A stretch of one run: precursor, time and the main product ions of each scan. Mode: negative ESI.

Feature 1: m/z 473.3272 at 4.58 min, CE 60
63.0532 824
66.0544 813
72.0387 758
75.1043 821
183.0696 885
432.6671 999

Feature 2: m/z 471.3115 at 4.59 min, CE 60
60.9915 207
61.9870 187
79.9559 214
96.9585 999
147.9810 121
369.1686 138
381.9767 131
471.3122 788

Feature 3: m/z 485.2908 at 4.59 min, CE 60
81.0330 534
96.9590 999
348.6853 565
380.2287 595

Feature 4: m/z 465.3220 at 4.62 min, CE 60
61.9867 929
66.8881 489
79.9557 566
96.9587 999

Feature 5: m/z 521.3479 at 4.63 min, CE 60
50.9840 422
57.9675 580
61.9869 999
79.9559 739
127.9741 627
148.0915 586
386.1891 599

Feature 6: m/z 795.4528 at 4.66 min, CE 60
59.0123 999
71.0124 483
131.8507 563
132.1763 471

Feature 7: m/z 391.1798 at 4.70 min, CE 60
79.9558 360
80.1094 90
80.9636 999
148.9509 120
272.1725 101
312.7850 96

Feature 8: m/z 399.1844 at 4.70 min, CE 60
63.0804 63
79.9559 999
80.0215 64
80.9639 64
95.9509 90
108.0438 63
174.9583 66
246.2635 69
365.7824 67
369.6791 59
395.2832 71
399.1855 75

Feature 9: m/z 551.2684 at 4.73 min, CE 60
61.9869 147
79.9558 999
80.9639 100
83.0486 141
95.9509 302
96.9586 720
98.8783 75
135.9163 89
386.8000 81
498.4147 106

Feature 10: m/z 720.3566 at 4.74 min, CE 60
78.9577 999
521.0617 46

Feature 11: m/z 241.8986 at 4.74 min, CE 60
61.9869 193
103.9189 999

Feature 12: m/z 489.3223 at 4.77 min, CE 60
50.9875 595
51.9913 636
61.9869 999
64.0545 713
116.0054 799
270.2603 759
302.2306 878
312.1600 849
363.1699 941

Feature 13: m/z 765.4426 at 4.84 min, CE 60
53.9173 753
266.8614 855
296.3325 905
305.1822 871
400.4630 836
550.7407 999

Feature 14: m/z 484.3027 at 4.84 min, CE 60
61.9870 999

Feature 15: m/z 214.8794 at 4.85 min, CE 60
61.9869 577
122.8929 999

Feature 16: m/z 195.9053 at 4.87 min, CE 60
61.9869 195
103.9189 999
160.8413 59

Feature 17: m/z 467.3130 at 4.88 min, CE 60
51.1435 359
57.0332 741
58.0283 490
63.5345 426
68.5856 382
79.9558 484
92.3421 999
277.4940 419

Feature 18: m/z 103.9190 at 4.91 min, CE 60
50.4585 87
53.1802 99
69.2761 109
76.0048 97
87.9239 999
103.9189 938

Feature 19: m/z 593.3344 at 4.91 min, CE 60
59.0120 619
127.1018 615
134.0962 999
173.2117 670
281.1853 660

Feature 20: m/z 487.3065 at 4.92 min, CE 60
54.0483 366
61.9869 999
64.9465 406
194.2419 466
328.9714 575
396.6975 437
460.2331 470

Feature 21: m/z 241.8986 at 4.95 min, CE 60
61.9869 183
103.9189 999

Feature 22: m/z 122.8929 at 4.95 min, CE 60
50.2005 230
60.4345 198
92.3442 999
117.0825 277

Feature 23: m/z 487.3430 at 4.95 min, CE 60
61.9867 721
206.8273 717
261.1902 839
292.3393 804
312.9478 828
487.3401 999

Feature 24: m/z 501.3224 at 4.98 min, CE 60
52.5020 143
54.0665 152
55.7177 131
61.8280 147
61.9868 233
92.3419 999
97.4864 153
131.5213 177
269.7589 170

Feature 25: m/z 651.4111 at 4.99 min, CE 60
50.5576 706
50.7097 925
51.1924 687
70.4269 944
130.7695 817
154.7898 973
289.5880 928
353.7812 999

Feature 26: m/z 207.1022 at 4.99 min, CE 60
61.9870 999
67.8936 75
81.0330 70
94.0225 77
149.0596 274
155.1691 72
177.0550 309

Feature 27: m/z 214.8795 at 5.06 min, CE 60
61.9869 553
122.8929 999
144.0082 46

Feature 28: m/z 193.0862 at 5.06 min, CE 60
57.9470 57
61.9869 462
101.9235 999
158.8466 75
177.0549 668
188.0062 63
193.0865 391

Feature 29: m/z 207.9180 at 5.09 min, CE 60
61.9518 44
61.9869 999
87.9236 60
92.3413 200
107.5173 46
113.7106 51

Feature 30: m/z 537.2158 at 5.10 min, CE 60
61.9868 122
79.9558 247
96.9588 999
142.8952 51
391.2885 85

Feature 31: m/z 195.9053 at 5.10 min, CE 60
61.9869 203
103.9189 999
160.8410 164

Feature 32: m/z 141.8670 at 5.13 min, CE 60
79.9150 241
101.1135 236
107.8749 228
141.8671 999

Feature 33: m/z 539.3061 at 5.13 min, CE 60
61.9869 91
78.9576 47
79.9557 234
95.9506 47
96.9586 999
539.3063 62

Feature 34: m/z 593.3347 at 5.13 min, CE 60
73.0390 787
185.7982 892
453.2324 990
568.6949 999

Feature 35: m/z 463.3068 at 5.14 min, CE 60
51.8054 280
54.4668 307
62.6999 307
66.6933 374
92.3406 999
92.3455 419
98.8331 410
109.1408 347
125.4760 339
147.7130 396

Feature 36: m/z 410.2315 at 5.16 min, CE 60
72.9555 83
78.9576 999
138.9110 83
277.3166 97
322.8114 98
380.7471 122

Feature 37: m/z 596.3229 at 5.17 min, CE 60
118.9430 229
132.0441 406
160.0398 999
191.9421 158
275.0279 190
382.1763 234

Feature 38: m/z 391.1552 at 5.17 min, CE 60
79.9559 635
80.9636 759
93.0331 999
96.9588 805
121.0280 745
149.8129 445
196.2085 426

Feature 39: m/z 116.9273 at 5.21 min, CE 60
99.9244 999
100.9244 85
116.9273 152

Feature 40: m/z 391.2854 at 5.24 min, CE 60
61.9869 73
159.0319 66
180.1520 59
358.3464 68
391.2844 999

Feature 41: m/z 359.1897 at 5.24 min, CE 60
79.9559 999

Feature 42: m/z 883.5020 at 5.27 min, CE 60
79.9428 743
93.8928 677
118.9897 714
125.8650 749
162.8795 734
281.0159 709
281.1138 790
816.6270 999

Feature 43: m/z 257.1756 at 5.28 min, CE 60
53.4075 232
57.6371 232
65.4342 247
81.4713 289
89.7171 254
92.3435 999
131.3520 306
184.0111 290

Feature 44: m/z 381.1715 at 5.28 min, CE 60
79.9559 999
80.9637 218

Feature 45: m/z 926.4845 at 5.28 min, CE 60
87.0085 705
88.0039 791
106.8536 734
408.8360 890
494.1225 999
520.9626 914

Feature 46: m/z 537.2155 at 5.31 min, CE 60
61.9868 43
79.9559 269
95.9508 92
96.9587 999
391.2852 90
445.2015 74

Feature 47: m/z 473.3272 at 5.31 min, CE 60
78.0270 999
84.0945 971
85.0861 903
102.8928 994

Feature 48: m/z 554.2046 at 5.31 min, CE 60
58.9846 90
61.9870 999
63.0442 88
67.9278 87
96.9587 459
162.8383 371
169.0466 95

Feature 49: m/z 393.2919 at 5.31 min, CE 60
79.9558 76
84.9487 44
96.9587 999
204.9725 46
345.3003 43
369.6695 57

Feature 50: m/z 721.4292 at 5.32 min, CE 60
78.9576 999

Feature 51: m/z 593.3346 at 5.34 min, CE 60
59.0124 679
94.0644 944
95.0368 999
305.0714 931
507.1967 865

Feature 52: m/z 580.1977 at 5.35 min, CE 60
55.0473 684
61.9869 867
70.9630 645
86.8931 798
96.9589 819
110.0973 832
449.5494 999

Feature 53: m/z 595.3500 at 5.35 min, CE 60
59.0124 904
94.0645 255
96.0807 227
106.0653 84
120.0803 72
124.0756 357
134.0965 999
219.1496 71
344.9550 62
478.3978 80
535.3471 59

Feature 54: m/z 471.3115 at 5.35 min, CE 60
60.9914 142
74.0775 127
83.0487 131
89.9417 130
90.8666 122
96.9585 999
98.1054 121
109.0648 201
314.7932 137
397.3102 250
406.1384 134

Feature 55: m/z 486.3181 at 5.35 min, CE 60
61.9869 999

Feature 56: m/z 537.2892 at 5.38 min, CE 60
79.9560 328
80.9637 63
95.9510 163
96.9587 999
537.2888 56

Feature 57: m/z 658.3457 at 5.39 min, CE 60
61.9869 999

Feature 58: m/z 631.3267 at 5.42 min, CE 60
59.0126 825
89.0210 628
106.0640 718
397.7962 999
402.9887 790

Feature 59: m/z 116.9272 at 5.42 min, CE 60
92.3424 176
99.9245 999
100.9246 86
116.9271 139

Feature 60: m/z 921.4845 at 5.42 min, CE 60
67.0258 715
71.0121 879
110.1499 752
236.2096 839
501.9171 999
521.0287 981

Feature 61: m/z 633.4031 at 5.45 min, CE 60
55.0174 437
58.8952 377
61.9869 408
75.0070 999
85.0281 722
100.1245 380
373.7226 435
385.7343 394

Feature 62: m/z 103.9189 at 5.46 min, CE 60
62.9345 129
87.9238 594
92.3424 334
103.9188 999

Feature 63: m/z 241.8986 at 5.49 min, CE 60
61.9870 203
103.9189 999

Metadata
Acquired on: Thermo Q Exactive Orbitrap
Run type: pooled QC
This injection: duration: 2 weeks; material: Feces; chromatography: Reversed phase; ACQUITY UPLC HSS T3 (100 x 2.1mm, 1.8um)
Study: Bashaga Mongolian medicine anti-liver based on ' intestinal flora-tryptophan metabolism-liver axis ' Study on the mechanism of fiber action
